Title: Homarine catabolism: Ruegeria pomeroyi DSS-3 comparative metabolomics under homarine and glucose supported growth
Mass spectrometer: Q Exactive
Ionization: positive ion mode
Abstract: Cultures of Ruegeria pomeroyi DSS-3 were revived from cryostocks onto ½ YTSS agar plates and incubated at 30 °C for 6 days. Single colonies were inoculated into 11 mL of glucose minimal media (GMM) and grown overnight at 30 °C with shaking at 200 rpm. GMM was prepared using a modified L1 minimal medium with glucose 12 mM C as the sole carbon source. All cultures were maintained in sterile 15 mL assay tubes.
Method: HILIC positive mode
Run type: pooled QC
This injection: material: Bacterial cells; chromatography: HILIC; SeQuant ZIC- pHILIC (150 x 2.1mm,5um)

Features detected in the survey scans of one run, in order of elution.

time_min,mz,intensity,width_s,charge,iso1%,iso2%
10.41,100.0509,7.2e4,1,-,-,-
10.41,124.0869,6.8e4,1,-,-,-
10.41,146.0923,6.6e4,1,-,-,-
10.41,145.0971,6.1e4,1,-,-,-
10.41,88.0510,5.9e4,1,-,-,-
10.41,129.0659,5.8e4,1,-,-,-
10.41,153.0903,5.7e4,1,-,-,-
10.41,123.1146,5.2e4,2,-,-,-
10.41,113.0460,4.2e4,1,-,-,-
10.41,132.0767,4.2e4,1,-,-,-
10.41,112.0508,4.1e4,30,-,-,-
10.41,84.0562,3.8e4,1,-,-,-
10.41,130.0611,3.5e4,1,-,-,-
10.41,125.0823,3.3e4,2,-,-,-
10.41,168.0689,3.1e4,2,-,-,-
10.41,105.0671,3.1e4,1,-,-,-
10.41,92.0711,3.0e4,1,-,-,-
10.41,130.0499,2.9e4,19,-,-,-
10.41,138.0661,2.8e4,1,-,-,-
10.41,127.0615,2.7e4,1,-,-,-
10.41,115.0504,2.5e4,1,-,-,-
10.41,127.0502,2.1e4,1,-,-,-
10.41,147.0763,2.1e4,1,-,-,-
10.41,139.0962,2.0e4,3,-,-,-
10.41,99.0444,1.8e4,2,-,-,-
10.41,272.1425,1.8e4,4,-,-,-
10.41,286.2485,1.8e4,2,-,-,-
10.41,154.1338,1.7e4,32,-,-,-
10.41,170.1286,1.7e4,2,-,-,-
10.43,233.1126,1.9e4,12,-,-,-
10.44,192.1058,4.4e4,9,-,-,-
10.44,128.0707,2.9e4,12,-,-,-
10.44,189.0869,2.1e4,9,-,-,-
10.45,213.0845,4.6e4,8,-,-,-
10.45,205.0682,2.3e4,12,-,-,-
10.45,226.1800,1.9e4,75,-,-,-
10.48,98.0717,1.3e5,1,-,-,-
10.48,181.0113,1.2e5,1,-,-,-
10.48,117.1024,1.1e5,1,-,-,-
10.48,103.0869,9.5e4,1,-,-,-
10.48,124.1001,9.4e4,1,-,-,-
10.48,143.0813,8.3e4,1,-,-,-
10.48,117.0660,7.8e4,1,-,-,-
10.48,115.0868,7.0e4,1,-,-,-
10.48,124.0870,6.8e4,1,-,-,-
10.48,129.1023,6.5e4,2,-,-,-
10.48,140.0817,6.1e4,1,-,-,-
10.48,109.0763,5.8e4,1,-,-,-
10.48,125.0710,5.2e4,1,-,-,-
10.48,112.0872,5.2e4,1,-,-,-
10.48,113.1076,5.1e4,1,-,-,-
10.48,126.0663,4.9e4,1,-,-,-
10.48,111.0555,4.9e4,5,-,-,-
10.48,127.0866,4.7e4,1,-,-,-
10.48,100.0509,4.6e4,1,-,-,-
10.48,99.0921,4.3e4,1,-,-,-
10.48,110.0715,4.0e4,1,-,-,-
10.48,131.0815,3.8e4,1,-,-,-
10.48,145.0971,3.3e4,1,-,-,-
10.48,128.0819,3.2e4,1,-,-,-
10.48,268.1040,3.1e4,2,-,-,-
10.48,169.1083,3.1e4,2,-,-,-
10.48,127.0615,2.8e4,1,-,-,-
10.48,139.0963,2.1e4,2,-,-,-
10.48,138.0549,2.0e4,1,-,-,-
10.48,150.1025,2.0e4,1,-,-,-
10.48,108.0567,2.0e4,1,-,-,-
10.48,162.1123,1.9e4,2,-,-,-
10.49,400.8872,3.3e4,38,-,-,-
10.50,141.0737,1.2e5,1,-,-,-
10.50,103.0869,9.0e4,1,-,-,-
10.50,98.0717,8.2e4,1,-,-,-
10.50,85.0766,8.0e4,1,-,-,-
10.50,126.1026,7.3e4,1,-,-,-
10.50,85.1327,6.9e4,2,-,-,-
10.50,73.0767,6.2e4,1,-,-,-
10.50,102.0665,6.1e4,1,-,-,-
10.50,69.0454,6.1e4,1,-,-,-
10.50,115.0868,4.6e4,1,-,-,-
10.50,117.1024,4.4e4,2,-,-,-
10.50,99.0920,3.4e4,1,-,-,-
10.50,142.0800,3.2e4,1,-,-,-
10.50,129.1023,2.5e4,2,-,-,-
10.50,119.0830,1.7e4,2,-,-,-
10.52,146.0810,1.8e4,15,-,-,-
10.52,276.0701,5.8e4,9,-,-,-
10.52,254.0882,3.3e4,9,-,-,-
10.53,218.9363,1.9e4,55,-,-,-
10.54,128.9535,4.8e4,38,-,-,-
10.57,233.0630,3.6e4,14,-,-,-
10.58,107.9671,3.8e4,55,-,-,-
10.58,261.0580,2.1e4,12,-,-,-
10.63,396.9158,2.5e4,36,-,-,-
10.63,130.0863,5.2e4,13,-,-,-
10.64,316.1880,3.7e4,56,-,-,-
10.64,474.8933,2.1e4,40,-,-,-
10.65,365.1051,3.3e4,45,-,-,-
10.66,278.9029,3.6e4,59,-,-,-
10.68,356.8801,2.1e4,35,-,-,-
10.68,130.0498,2.1e4,4,-,-,-
10.73,144.0654,1.3e5,1,-,-,-
10.73,97.0764,1.0e5,1,-,-,-
10.73,111.0919,9.8e4,1,-,-,-
10.73,142.0801,8.5e4,2,-,-,-
10.73,126.1027,7.5e4,1,-,-,-
10.73,181.0113,7.4e4,1,-,-,-
10.73,124.1001,5.7e4,1,-,-,-
10.73,117.1024,4.8e4,2,-,-,-
10.73,115.0868,4.3e4,1,-,-,-
10.73,158.1175,3.9e4,1,-,-,-
10.73,143.0813,3.7e4,1,-,-,-
10.73,162.0759,3.7e4,18,-,-,-
10.73,129.1023,3.2e4,2,-,-,-
10.73,109.0763,2.9e4,1,-,-,-
10.73,142.0974,2.9e4,1,-,-,-
10.73,145.0971,2.7e4,1,-,-,-
10.73,100.0509,2.6e4,1,-,-,-
10.73,131.0815,2.5e4,1,-,-,-
10.73,99.0921,2.1e4,1,-,-,-
10.74,232.0191,5.7e4,10,-,-,-
10.75,312.1163,8.2e4,10,1,11,-
10.75,140.0372,2.2e4,55,-,-,-
10.76,188.0552,2.8e4,8,-,-,-
10.76,263.0735,2.7e4,16,-,-,-
10.76,134.0812,2.5e4,14,-,-,-
10.76,210.0372,6.5e4,10,-,-,-
10.78,90.0554,4.4e4,51,-,-,-
10.79,193.0946,1.7e4,59,-,-,-
10.87,203.0525,1.3e5,11,1,8,-
10.87,377.0556,3.0e4,14,-,-,-
10.87,355.0736,7.0e4,19,-,-,-
10.87,60.0581,5.4e4,7,-,-,-
10.87,244.0790,2.3e4,9,-,-,-
10.88,145.9854,1.9e4,67,-,-,-
10.90,210.9977,2.0e4,7,-,-,-
10.90,80.0501,6.1e4,201,-,-,-
10.91,105.0426,3.6e4,39,-,-,-
10.91,64.0165,9.0e4,20,-,-,-
10.93,100.1125,6.6e4,70,-,-,-
10.94,95.0496,2.1e4,7,-,-,-
10.94,91.0546,2.5e4,4,-,-,-
10.94,163.0751,2.2e4,28,-,-,-
10.95,130.1278,2.2e4,2,-,-,-
10.96,133.0606,3.3e4,5,-,-,-
10.96,173.0804,1.8e4,4,-,-,-
10.96,100.0761,9.2e4,25,-,-,-
10.97,106.0527,2.2e4,3,-,-,-
10.97,207.0141,6.4e4,11,-,-,-
10.98,135.1016,2.0e4,4,-,-,-
10.98,259.1473,2.0e4,7,-,-,-
10.98,279.1587,2.4e4,6,-,-,-
10.98,139.0916,1.9e4,4,-,-,-
10.98,359.0909,4.6e4,9,-,-,-
10.98,155.1541,2.5e4,5,-,-,-
10.98,186.0355,1.9e4,1,-,-,-
10.99,129.6655,2.4e4,3,-,-,-
10.99,115.0949,2.2e4,4,-,-,-
10.99,402.1274,1.8e4,5,-,-,-
11.00,133.0607,6.4e4,6,-,-,-
11.00,149.0831,3.9e4,6,-,-,-
11.00,129.9716,2.2e4,6,-,-,-
11.00,130.4354,1.9e4,2,-,-,-
11.00,155.0424,1.8e4,5,-,-,-
11.00,331.0919,3.6e4,7,-,-,-
11.00,193.0583,2.6e4,9,-,-,-
11.00,157.1699,2.4e4,19,-,-,-
11.00,477.1610,2.0e4,7,-,-,-
11.00,242.2224,3.2e4,7,-,-,-
11.00,180.1208,2.6e4,25,-,-,-
11.00,116.1072,2.0e4,9,-,-,-
11.01,293.1451,1.1e5,7,1,15,-
11.01,337.1090,9.3e4,8,-,-,-
11.01,205.1294,7.8e4,10,-,-,-
11.01,187.0304,2.5e4,10,-,-,-
11.01,86.0492,2.2e4,11,-,-,-
11.01,339.2638,2.0e4,8,-,-,-
11.01,112.0395,5.9e4,9,-,-,-
11.01,147.5406,4.1e4,4,-,-,-
11.01,164.0668,4.1e4,66,-,-,-
11.01,111.0918,3.2e4,2,-,-,-
11.01,396.3943,2.2e4,13,-,-,-
11.01,492.3233,2.2e4,4,-,-,-
11.02,192.0436,2.7e4,7,-,-,-
11.02,229.1989,2.6e4,37,-,-,-
11.02,128.0342,2.5e4,9,-,-,-
11.02,208.0271,2.2e4,7,-,-,-
11.02,212.1433,2.1e4,3,-,-,-
11.02,104.0372,1.8e4,4,-,-,-
11.02,134.1003,5.5e4,9,-,-,-
11.02,85.0419,3.4e4,7,-,-,-
11.02,294.2060,2.2e4,7,-,-,-
11.02,226.9676,2.1e4,4,-,-,-
11.03,201.1960,2.3e4,33,-,-,-
11.03,60.0581,1.3e5,15,-,-,-
11.03,107.0606,4.1e4,10,-,-,-
11.03,170.0554,3.3e4,9,-,-,-
11.03,127.0867,2.2e4,2,-,-,-
11.03,85.0289,7.4e4,10,-,-,-
11.03,536.1650,3.0e4,3,-,-,-
11.03,358.1637,2.8e4,8,-,-,-
11.03,147.5406,2.7e4,2,-,-,-
11.04,131.0471,1.1e5,12,-,-,-
11.04,82.0657,3.1e4,11,-,-,-
11.04,137.0376,2.5e4,12,-,-,-
11.04,181.0112,2.1e4,5,-,-,-
11.04,155.0424,2.0e4,3,-,-,-
11.04,137.0820,1.8e4,2,-,-,-
11.04,247.0354,4.0e4,2,-,-,-
11.04,136.0216,3.0e4,10,-,-,-
11.04,62.9824,2.8e4,47,-,-,-
11.04,230.2476,2.0e4,1,-,-,-
11.04,198.1852,1.9e4,3,-,-,-
11.04,402.1275,1.8e4,2,-,-,-
11.05,95.0131,2.9e4,5,-,-,-
11.05,167.1543,3.2e4,5,-,-,-
11.05,521.1060,2.9e4,9,-,-,-
11.05,125.0822,2.1e4,6,-,-,-
11.05,162.0085,2.0e4,7,-,-,-
11.05,156.1020,2.1e4,6,-,-,-
11.05,142.1227,2.0e4,4,-,-,-
11.06,145.0608,4.1e4,8,-,-,-
11.06,147.5406,3.9e4,1,-,-,-
11.06,198.1488,3.1e4,4,-,-,-
11.06,145.0968,1.8e4,1,-,-,-
11.06,94.0775,1.0e5,10,-,-,-
11.06,146.6137,4.6e4,2,-,-,-
11.06,127.0727,3.3e4,2,-,-,-
11.06,186.0355,3.1e4,4,-,-,-
11.06,106.0525,2.1e4,4,-,-,-
11.06,240.1422,1.8e4,15,-,-,-
11.07,354.0585,1.4e5,18,-,-,-
11.07,397.0190,4.0e4,3,-,-,-
11.07,432.0347,2.7e4,10,-,-,-
11.07,150.0839,2.0e4,11,-,-,-
11.07,95.0244,8.9e4,73,-,-,-
11.07,141.0002,5.6e4,17,-,-,-
11.07,106.0526,2.1e4,1,-,-,-
11.07,294.2061,2.0e4,2,-,-,-
11.07,391.0110,1.9e4,8,-,-,-
11.07,109.1015,1.8e4,3,-,-,-
11.07,100.0396,3.5e4,12,-,-,-
11.08,91.0546,2.8e4,6,-,-,-
11.08,115.1232,2.5e4,24,-,-,-
11.09,147.1092,2.7e4,4,-,-,-
11.09,106.0524,2.1e4,1,-,-,-
11.09,135.1015,2.0e4,2,-,-,-
11.09,376.0406,2.5e4,11,-,-,-
11.09,145.9854,2.2e4,2,-,-,-
11.09,129.6655,2.1e4,2,-,-,-
11.09,222.1122,1.7e4,6,-,-,-
11.10,226.9645,1.9e4,2,-,-,-
11.10,91.0295,5.7e4,16,-,-,-
11.10,352.0580,4.0e4,15,-,-,-
11.10,170.1303,2.4e4,7,-,-,-
11.10,60.0673,2.2e4,14,-,-,-
11.11,355.0604,3.2e4,9,-,-,-
11.11,377.0556,2.2e4,5,-,-,-
11.11,123.0998,9.6e4,310,-,-,-
11.11,133.0607,4.9e4,6,-,-,-
11.11,161.1284,3.3e4,14,-,-,-
11.11,151.1309,2.1e4,3,-,-,-
11.11,114.0552,1.9e4,7,-,-,-
11.11,426.0471,2.1e4,8,-,-,-
11.12,85.0418,2.1e4,3,-,-,-
11.13,375.0371,1.4e5,18,-,-,-
11.13,173.0920,8.4e4,9,-,-,-
11.13,453.0144,8.0e4,12,-,-,-
11.13,316.1880,1.9e4,12,-,-,-
11.13,122.5472,2.2e4,4,-,-,-
11.13,107.9671,1.9e4,8,-,-,-
11.13,120.0777,1.8e4,6,-,-,-
11.13,278.9027,2.2e4,8,-,-,-
11.14,509.0098,2.4e4,15,-,-,-
11.15,724.0822,2.3e4,9,-,-,-
11.15,89.0714,1.4e5,1,-,-,-
11.15,75.0559,1.3e5,40,-,-,-
11.15,181.0112,1.3e5,1,-,-,-
11.15,124.1001,1.1e5,1,-,-,-
11.15,115.0867,1.1e5,1,-,-,-
11.15,102.0665,1.1e5,1,-,-,-
11.15,117.0660,1.1e5,1,-,-,-
11.15,102.1281,1.0e5,50,-,-,-
11.15,99.0920,9.7e4,2,-,-,-
11.15,95.0608,9.7e4,100,-,-,-
11.15,117.1136,8.9e4,1,-,-,-
11.15,153.0902,8.2e4,1,-,-,-
11.15,76.0763,8.1e4,1,-,-,-
11.15,140.0817,7.5e4,1,-,-,-
11.15,113.0711,7.5e4,1,-,-,-
11.15,143.0812,7.5e4,2,-,-,-
11.15,124.0870,7.3e4,1,-,-,-
11.15,113.1075,7.2e4,1,-,-,-
11.15,112.0871,6.8e4,1,-,-,-
11.15,100.0509,6.5e4,1,-,-,-
11.15,127.0866,6.4e4,1,-,-,-
11.15,91.0506,6.3e4,1,-,-,-
11.15,126.0663,6.1e4,1,-,-,-
11.15,131.0815,6.0e4,1,-,-,-
11.15,110.0715,5.3e4,1,-,-,-
11.15,116.0708,5.2e4,1,-,-,-
11.15,114.0663,5.2e4,1,-,-,-
11.15,80.9484,4.7e4,1,-,-,-
11.15,145.0970,4.4e4,1,-,-,-
11.15,146.0924,3.7e4,1,-,-,-
11.15,125.0822,3.6e4,2,-,-,-
11.15,101.1076,3.5e4,1,-,-,-
11.15,132.0767,3.3e4,4,-,-,-
11.15,138.0661,3.2e4,1,-,-,-
11.15,109.0762,3.2e4,1,-,-,-
11.15,127.0615,3.0e4,2,-,-,-
11.15,88.0510,2.6e4,17,-,-,-
11.15,113.0460,2.4e4,9,-,-,-
11.15,159.0765,2.3e4,4,-,-,-
11.15,84.0565,2.2e4,5,-,-,-
11.15,195.1222,2.1e4,8,-,-,-
11.15,153.0770,2.0e4,2,-,-,-
11.15,290.1343,1.9e4,5,-,-,-
11.15,115.0504,1.7e4,4,-,-,-
11.16,128.9535,2.9e4,9,-,-,-
11.16,295.0955,2.4e4,9,-,-,-
11.16,155.0425,2.2e4,7,-,-,-
11.16,474.9963,1.9e4,7,-,-,-
11.16,400.8871,1.8e4,9,-,-,-
11.17,119.0715,2.3e4,16,-,-,-
11.17,203.0524,6.5e4,8,-,-,-
11.17,120.0656,5.5e4,11,-,-,-
11.18,133.0609,3.4e4,4,-,-,-
11.18,239.0636,2.0e4,6,-,-,-
11.18,142.0502,4.7e4,16,-,-,-
11.18,217.0818,4.1e4,7,-,-,-
11.18,140.0373,2.4e4,11,-,-,-
11.18,106.0527,2.0e4,6,-,-,-
11.20,162.0758,8.8e4,8,-,-,-
11.20,190.0708,1.2e5,10,-,-,-
11.20,261.1207,3.5e4,8,-,-,-
11.21,214.0061,1.9e4,8,-,-,-
11.22,212.0527,1.3e5,8,1,10,-
11.22,123.0404,3.5e4,19,-,-,-
11.23,686.0978,5.9e4,14,-,-,-
11.23,332.5615,2.5e4,3,-,-,-
11.23,244.0926,3.1e4,10,-,-,-
11.23,140.0498,2.9e4,15,-,-,-
11.25,74.0606,4.6e4,6,-,-,-
11.25,280.0917,2.9e4,9,-,-,-
11.25,168.1209,1.8e4,11,-,-,-
11.26,84.0579,1.9e4,7,-,-,-
11.26,284.1965,1.9e4,3,-,-,-
11.26,687.1005,2.0e4,5,-,-,-
11.26,352.2592,1.8e4,5,-,-,-
11.27,502.0951,2.6e4,6,-,-,-
11.27,85.0418,2.2e4,2,-,-,-
11.27,137.0651,2.0e4,10,-,-,-
11.27,221.1129,1.0e5,10,-,-,-
11.28,222.1120,1.9e4,3,-,-,-
11.28,85.0418,2.8e4,1,-,-,-
11.28,220.1008,2.1e4,2,-,-,-
11.29,85.0513,2.3e4,8,-,-,-
11.29,308.0905,1.9e4,4,-,-,-
11.29,215.0873,1.9e4,4,-,-,-
11.29,281.0296,1.9e4,6,-,-,-
11.29,162.0086,1.8e4,2,-,-,-
11.30,441.2587,1.9e4,4,-,-,-
11.30,228.0344,2.1e4,5,-,-,-
11.30,256.2631,1.8e4,3,-,-,-
11.31,93.0451,2.8e4,24,-,-,-
11.31,106.0527,2.4e4,6,-,-,-
11.31,217.1070,1.8e4,2,-,-,-
11.31,123.1169,1.7e4,5,-,-,-
11.31,102.0341,3.6e4,1,-,-,-
11.31,67.0423,1.9e4,6,-,-,-
11.31,270.0012,1.8e4,6,-,-,-
11.32,122.5472,1.9e4,3,-,-,-
11.32,274.2736,1.9e4,7,-,-,-
11.33,75.1004,5.5e4,96,-,-,-
11.33,164.1008,4.6e4,24,-,-,-
11.33,139.0500,2.5e4,6,-,-,-
11.33,317.0841,1.8e4,3,-,-,-
11.33,141.0002,6.6e4,2,-,-,-
11.33,182.1305,3.1e4,28,-,-,-
11.33,175.1228,3.1e4,8,-,-,-
11.33,116.1072,2.2e4,4,-,-,-
11.33,135.1016,1.8e4,1,-,-,-
11.33,152.1007,4.0e4,22,-,-,-
11.34,152.0314,2.5e4,4,-,-,-
11.34,367.0938,2.5e4,4,-,-,-
11.34,132.1019,2.2e4,11,-,-,-
11.34,147.8920,2.2e4,6,-,-,-
11.34,279.1587,2.2e4,14,-,-,-
11.34,272.1424,2.2e4,1,-,-,-
11.34,396.3944,2.0e4,2,-,-,-
11.34,145.9852,1.7e4,1,-,-,-
11.35,365.1048,4.4e4,4,-,-,-
11.35,386.1916,4.0e4,9,-,-,-
11.35,242.0785,3.3e4,10,-,-,-
11.35,336.0870,3.0e4,7,-,-,-
11.35,298.0521,2.1e4,6,-,-,-
11.35,100.0761,1.1e5,326,-,-,-
11.35,64.0164,7.4e4,10,-,-,-
11.35,138.0659,2.3e4,2,-,-,-
11.35,60.0581,1.3e5,9,-,-,-
